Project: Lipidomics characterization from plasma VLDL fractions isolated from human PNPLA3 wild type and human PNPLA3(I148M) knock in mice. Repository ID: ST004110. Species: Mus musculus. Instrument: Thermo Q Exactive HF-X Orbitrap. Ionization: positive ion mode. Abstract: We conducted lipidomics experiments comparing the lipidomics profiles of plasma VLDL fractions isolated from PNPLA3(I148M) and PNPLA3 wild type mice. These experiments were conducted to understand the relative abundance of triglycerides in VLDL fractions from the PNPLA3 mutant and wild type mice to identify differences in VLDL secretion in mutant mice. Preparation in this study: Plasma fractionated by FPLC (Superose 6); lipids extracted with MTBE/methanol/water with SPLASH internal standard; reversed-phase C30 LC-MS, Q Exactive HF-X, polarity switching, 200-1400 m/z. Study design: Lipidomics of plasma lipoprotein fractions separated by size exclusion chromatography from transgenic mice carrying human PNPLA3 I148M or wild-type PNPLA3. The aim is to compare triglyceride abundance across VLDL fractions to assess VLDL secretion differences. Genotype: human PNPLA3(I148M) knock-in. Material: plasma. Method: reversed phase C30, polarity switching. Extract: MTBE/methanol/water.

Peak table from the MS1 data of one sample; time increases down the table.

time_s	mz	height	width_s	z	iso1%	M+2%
956	223.0700	1.1e5	12	-	-	-
957	740.5785	1.8e5	6	-	-	-
959	294.9389	1.6e5	157	-	-	-
959	356.9094	1.3e5	24	-	-	-
961	335.2191	1.1e5	33	-	-	-
961	578.6603	1.5e5	5	-	-	-
961	338.2175	1.3e5	111	-	-	-
961	286.2376	1.0e5	8	-	-	-
962	203.1504	1.2e5	9	-	-	-
962	353.2297	1.2e5	14	-	-	-
962	240.1808	1.2e5	9	-	-	-
962	270.1559	1.2e5	29	-	-	-
962	321.2642	1.0e5	8	-	-	-
963	665.5996	1.4e5	16	-	-	-
963	409.1982	1.3e5	9	-	-	-
963	265.1773	1.0e5	14	-	-	-
964	381.3405	1.2e5	7	-	-	-
965	341.1569	1.3e5	10	-	-	-
965	293.1970	1.2e5	23	-	-	-
965	723.5159	1.0e5	6	-	-	-
966	295.2492	1.5e5	80	-	-	-
966	263.1865	1.1e5	18	-	-	-
966	489.4782	1.1e5	7	-	-	-
966	246.2428	1.0e5	9	-	-	-
967	392.2878	1.4e5	43	-	-	-
967	305.0290	1.1e5	5	-	-	-
967	645.4984	1.1e5	19	-	-	-
968	219.0859	1.3e5	78	-	-	-
968	246.1203	1.3e5	58	-	-	-
968	249.1558	1.2e5	13	-	-	-
968	228.1168	1.1e5	12	-	-	-
968	330.0313	1.1e5	7	-	-	-
968	245.1362	1.1e5	20	-	-	-
968	407.3349	1.1e5	19	-	-	-
968	413.3240	1.1e5	19	-	-	-
968	295.1512	1.0e5	8	-	-	-
969	339.2141	1.1e5	13	-	-	-
969	224.9265	1.1e5	40	-	-	-
969	587.5494	4.6e5	11	-	-	-
969	251.1254	1.2e5	51	-	-	-
969	365.1925	1.2e5	9	-	-	-
969	327.2018	1.1e5	38	-	-	-
969	432.2384	1.1e5	24	-	-	-
969	321.2037	1.0e5	7	-	-	-
969	660.6105	1.0e5	11	-	-	-
970	859.2518	1.4e5	4	-	-	-
970	272.1856	1.1e5	19	-	-	-
970	227.2118	1.0e5	44	-	-	-
971	329.1570	1.0e5	9	-	-	-
972	535.5024	2.8e5	138	-	-	-
972	588.5533	2.0e5	10	-	-	-
972	601.4727	1.3e5	33	-	-	-
972	279.1575	1.2e5	15	-	-	-
972	209.1648	1.1e5	4	-	-	-
972	668.6184	1.1e5	17	-	-	-
972	689.5963	1.1e5	5	-	-	-
973	302.3054	1.2e5	6	-	-	-
974	381.1496	1.1e5	18	-	-	-
974	321.2643	1.0e5	11	-	-	-
975	297.2035	1.6e5	320	-	-	-
975	220.9346	1.5e5	22	-	-	-
975	305.0291	1.4e5	51	-	-	-
975	294.2278	1.3e5	85	-	-	-
975	223.0700	1.2e5	19	-	-	-
975	341.2299	1.0e5	11	-	-	-
976	311.1446	1.2e5	11	-	-	-
976	263.1496	1.0e5	11	-	-	-
976	309.1305	1.6e5	180	-	-	-
976	309.1672	1.5e5	20	-	-	-
976	267.1931	1.3e5	103	-	-	-
976	228.1168	1.2e5	11	-	-	-
976	271.1766	1.0e5	10	-	-	-
977	487.3608	1.3e5	7	-	-	-
977	249.1557	1.1e5	13	-	-	-
978	228.1456	1.3e5	23	-	-	-
978	241.0696	1.3e5	36	-	-	-
978	341.1570	1.2e5	18	-	-	-
978	589.6037	1.2e5	6	-	-	-
979	264.1812	1.2e5	15	-	-	-
979	243.0194	1.1e5	23	-	-	-
980	506.5131	2.1e5	261	-	-	-
980	716.5526	1.6e5	109	-	-	-
980	679.6352	1.5e5	48	-	-	-
980	207.1493	1.1e5	22	-	-	-
981	665.5991	1.3e5	20	-	-	-
981	726.6115	1.2e5	8	-	-	-
983	712.6092	4.9e5	10	1	48	-
983	717.5643	4.0e5	11	1	49	-
983	339.0516	1.2e5	55	-	-	-
983	453.3585	1.1e5	6	-	-	-
984	257.1723	1.7e5	198	-	-	-
984	235.1915	1.4e5	39	-	-	-
984	409.1981	1.3e5	33	-	-	-
984	281.1598	1.1e5	19	-	-	-
984	668.6185	1.1e5	16	-	-	-
984	216.1457	1.2e5	46	-	-	-
984	265.1774	1.1e5	11	-	-	-
984	748.5216	1.0e5	11	-	-	-
985	293.2087	1.7e5	106	-	-	-
985	256.0870	1.5e5	131	-	-	-
985	760.5803	1.2e5	14	-	-	-
985	343.2458	1.1e5	6	-	-	-
985	629.5036	1.1e5	6	-	-	-
986	369.3512	2.6e5	7	-	-	-
986	606.5099	2.5e5	5	-	-	-
986	637.6250	1.4e5	85	-	-	-
987	506.4726	3.6e5	13	1	49	-
988	588.5566	2.7e5	11	-	-	-
988	251.2230	1.4e5	26	-	-	-
988	593.5122	1.3e5	9	-	-	-
988	254.1693	1.1e5	5	-	-	-
988	263.1866	1.1e5	11	-	-	-
989	335.2555	1.2e5	9	-	-	-
989	248.1868	1.2e5	32	-	-	-
989	233.1537	1.2e5	7	-	-	-
989	413.3240	1.2e5	19	-	-	-
989	723.5169	1.1e5	26	-	-	-
990	425.2873	2.0e5	142	-	-	-
990	476.3068	1.3e5	47	-	-	-
990	243.0194	1.2e5	18	-	-	-
991	229.1047	1.2e5	32	-	-	-
991	204.1239	1.2e5	27	-	-	-
991	344.0471	1.1e5	11	-	-	-
991	281.2335	1.1e5	18	-	-	-
991	311.1444	1.1e5	8	-	-	-
991	381.3405	1.2e5	32	-	-	-
992	323.1826	1.5e5	287	-	-	-
992	372.2802	1.3e5	36	-	-	-
992	302.3054	1.1e5	11	-	-	-
993	221.1012	1.3e5	24	-	-	-
993	212.1758	1.2e5	12	-	-	-
993	337.1606	1.1e5	6	-	-	-
993	230.1752	1.1e5	21	-	-	-
993	987.8943	1.1e5	9	-	-	-
994	340.3322	1.4e5	44	-	-	-
994	240.1809	1.3e5	27	-	-	-
994	282.1175	1.1e5	34	-	-	-
995	648.5719	3.3e5	7	1	46	-
995	541.4512	1.3e5	59	-	-	-
996	275.1464	1.1e5	25	-	-	-
996	265.1774	1.0e5	7	-	-	-
997	409.2549	1.0e5	10	-	-	-
998	610.5195	1.9e5	11	1	48	-
998	246.1204	1.2e5	19	-	-	-
998	246.2428	1.1e5	18	-	-	-
998	1000.9021	1.2e5	26	-	-	-
998	272.1856	1.2e5	7	-	-	-
999	414.2698	1.5e5	56	-	-	-
1000	392.2880	1.3e5	62	-	-	-
1000	238.1661	1.2e5	8	-	-	-
1001	263.1494	1.4e5	10	-	-	-
1001	327.2018	1.1e5	7	-	-	-
1001	233.1536	1.1e5	4	-	-	-
1001	216.1595	1.0e5	18	-	-	-
1002	638.5729	2.6e5	6	1	64	-
1002	203.1504	1.3e5	18	-	-	-
1002	557.4461	1.3e5	55	-	-	-
1003	430.3644	1.2e5	19	-	-	-
1003	263.1866	1.1e5	16	-	-	-
1003	224.9254	1.1e5	25	-	-	-
1004	795.6114	3.0e5	9	1	56	-
1004	291.2538	1.4e5	94	-	-	-
1004	489.4785	1.1e5	22	-	-	-
1004	341.2299	1.1e5	26	-	-	-
1004	266.1385	1.0e5	10	-	-	-
1004	321.2643	1.0e5	5	-	-	-
1005	790.6516	2.9e5	10	1	69	-
1005	744.6732	1.8e5	155	-	-	-
1005	281.1722	1.5e5	237	-	-	-
1005	429.3189	1.4e5	37	-	-	-
1005	266.1476	1.1e5	6	-	-	-
1005	261.1962	1.0e5	20	-	-	-
1006	240.1531	1.4e5	50	-	-	-
1006	240.1706	1.3e5	23	-	-	-
1006	740.5782	1.1e5	13	-	-	-
1006	364.3054	1.0e5	9	-	-	-
1006	353.2300	1.0e5	12	-	-	-
1006	578.5709	1.9e5	130	-	-	-
1006	223.0701	1.3e5	17	-	-	-
1007	333.2398	1.4e5	32	-	-	-
1007	228.1456	1.2e5	40	-	-	-
1010	241.0697	1.4e5	40	-	-	-
1010	723.5155	1.3e5	6	-	-	-
1010	356.9093	1.1e5	17	-	-	-
1011	302.2338	1.3e5	14	-	-	-
1012	337.2345	1.5e5	221	-	-	-
1012	279.1576	1.3e5	29	-	-	-
1012	497.4245	1.3e5	26	-	-	-
1012	751.6329	1.2e5	19	-	-	-
1012	337.1605	1.2e5	10	-	-	-
1012	233.1535	1.1e5	6	-	-	-
1012	381.1496	1.1e5	8	-	-	-
1012	440.3853	1.1e5	8	-	-	-
1013	220.9346	1.6e5	40	-	-	-
1013	258.1562	1.4e5	125	-	-	-
1013	281.1599	1.2e5	9	-	-	-
1013	353.2297	1.2e5	4	-	-	-
1013	261.2425	1.1e5	8	-	-	-
1013	341.1570	1.1e5	15	-	-	-
1013	228.1169	1.1e5	16	-	-	-
